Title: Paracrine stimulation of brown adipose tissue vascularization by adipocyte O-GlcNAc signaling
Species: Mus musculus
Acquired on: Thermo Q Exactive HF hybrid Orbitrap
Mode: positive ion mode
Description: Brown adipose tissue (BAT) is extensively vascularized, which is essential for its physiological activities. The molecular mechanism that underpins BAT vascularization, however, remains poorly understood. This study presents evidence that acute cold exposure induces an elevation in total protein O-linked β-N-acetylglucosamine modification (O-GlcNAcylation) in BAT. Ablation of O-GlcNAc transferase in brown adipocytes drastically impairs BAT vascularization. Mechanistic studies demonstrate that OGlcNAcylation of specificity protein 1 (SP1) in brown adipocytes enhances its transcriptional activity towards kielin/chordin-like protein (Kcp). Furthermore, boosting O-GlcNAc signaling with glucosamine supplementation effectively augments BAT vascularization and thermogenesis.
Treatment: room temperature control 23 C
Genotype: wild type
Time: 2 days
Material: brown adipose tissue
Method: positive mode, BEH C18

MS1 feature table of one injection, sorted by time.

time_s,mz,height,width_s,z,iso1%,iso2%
506,277.0858,5.2e5,3,1,19,-
506,707.2822,4.8e5,3,1,44,-
506,220.5728,4.1e5,3,-,-,-
506,227.2007,3.5e5,3,-,-,-
506,349.1618,3.2e5,3,-,-,-
506,140.9959,3.0e5,96,-,-,-
507,263.1617,1.6e6,3,1,15,-
507,223.1694,8.6e5,3,-,-,-
507,241.1799,7.1e5,3,1,19,-
507,258.2064,4.4e5,3,-,-,-
508,277.1199,6.7e5,3,-,-,-
508,186.9812,5.8e5,100,-,-,-
508,398.3264,5.0e5,3,-,-,-
508,252.1959,4.0e5,3,-,-,-
508,278.2478,2.5e6,5,1,19,-
509,263.2006,2.0e6,3,1,18,-
509,303.1929,4.7e5,2,-,-,-
509,221.1538,3.0e5,3,-,-,-
510,203.1433,3.3e5,4,-,-,-
511,149.0235,4.9e6,2,-,-,-
511,512.3355,4.1e5,3,-,-,-
511,269.2475,5.5e5,3,-,-,-
511,269.2112,4.2e5,8,-,-,-
512,311.2581,3.2e6,3,1,24,-
512,347.2791,2.8e6,3,1,21,-
512,353.2088,1.7e6,3,1,19,-
512,360.3108,1.5e6,3,1,20,-
512,353.1998,1.3e6,3,1,23,-
512,183.1382,1.2e6,3,-,-,-
512,369.1723,1.2e6,3,-,-,-
512,371.1727,1.1e6,3,1,19,40
512,201.1489,9.2e5,3,-,-,-
512,261.2214,7.2e5,3,-,-,-
512,169.1225,7.0e5,3,-,-,-
512,165.1277,6.3e5,3,-,-,-
512,145.1225,5.9e5,3,-,-,-
512,368.1752,5.7e5,3,-,-,-
512,215.1644,5.4e5,3,-,-,-
512,187.1332,5.2e5,3,-,-,-
512,312.2534,5.0e5,3,-,-,-
512,371.2105,4.8e5,3,-,-,-
512,153.1276,4.7e5,3,-,-,-
512,123.1170,4.6e5,3,-,-,-
512,167.1433,4.1e5,3,-,-,-
512,147.1171,4.0e5,3,-,-,-
512,135.1170,3.4e5,3,-,-,-
512,84.3073,3.2e5,3,-,-,-
512,215.1301,3.2e5,3,-,-,-
512,206.6224,3.1e5,2,-,-,-
512,579.2935,1.1e6,2,1,33,-
512,223.0967,1.1e6,3,-,-,-
512,615.3868,6.7e5,2,-,-,-
512,316.1795,5.8e5,2,-,-,-
512,363.1116,5.6e5,3,-,-,-
512,95.0857,5.6e5,4,-,-,-
512,379.0839,5.3e5,2,-,-,-
512,399.2054,5.2e5,3,-,-,-
512,400.1908,3.9e5,3,-,-,-
512,329.2686,3.5e5,3,-,-,-
512,369.2486,3.4e5,3,-,-,-
512,385.2261,3.4e5,3,-,-,-
513,75.0442,3.8e6,14,-,-,-
513,125.9864,1.7e6,11,-,-,-
514,259.1905,1.1e6,5,1,18,-
514,281.1723,5.7e5,5,-,-,-
514,253.2164,4.8e5,4,-,-,-
514,442.3530,3.7e5,5,-,-,-
514,288.2533,1.2e6,3,1,16,-
514,267.1721,7.0e5,3,-,-,-
514,415.2117,5.4e5,3,-,-,-
514,310.2352,3.7e5,2,-,-,-
514,437.1937,3.3e5,2,-,-,-
514,293.2087,2.9e5,2,-,-,-
516,200.2013,1.7e6,3,-,-,-
516,448.3425,9.2e5,3,1,28,-
516,270.2430,4.8e5,3,-,-,-
516,363.3106,4.5e5,4,1,30,-
516,324.2170,3.8e6,3,1,21,6
516,579.2936,3.5e6,2,1,33,-
516,424.3424,3.3e6,2,1,26,-
516,317.1150,1.8e6,3,1,16,-
516,163.0392,1.2e6,3,-,-,-
516,181.0498,1.0e6,3,-,-,-
516,121.0286,8.8e5,3,-,-,-
516,363.1116,7.7e5,3,-,-,-
516,381.0843,7.6e5,3,-,-,-
516,379.0840,7.5e5,3,-,-,-
516,285.1672,6.9e5,3,-,-,-
516,303.1481,4.8e5,3,-,-,-
516,347.1340,3.9e5,2,-,-,-
516,75.2840,3.8e5,3,-,-,-
516,378.0871,3.5e5,3,-,-,-
516,126.9676,3.5e5,101,-,-,-
516,99.9693,3.2e5,119,-,-,-
517,140.9619,3.0e6,33,-,-,-
517,143.9592,2.9e6,10,-,-,-
517,98.9615,1.4e6,353,-,-,-
517,197.5809,4.0e5,3,-,-,-
517,248.2011,3.3e5,3,-,-,-
517,598.4089,3.2e5,3,-,-,-
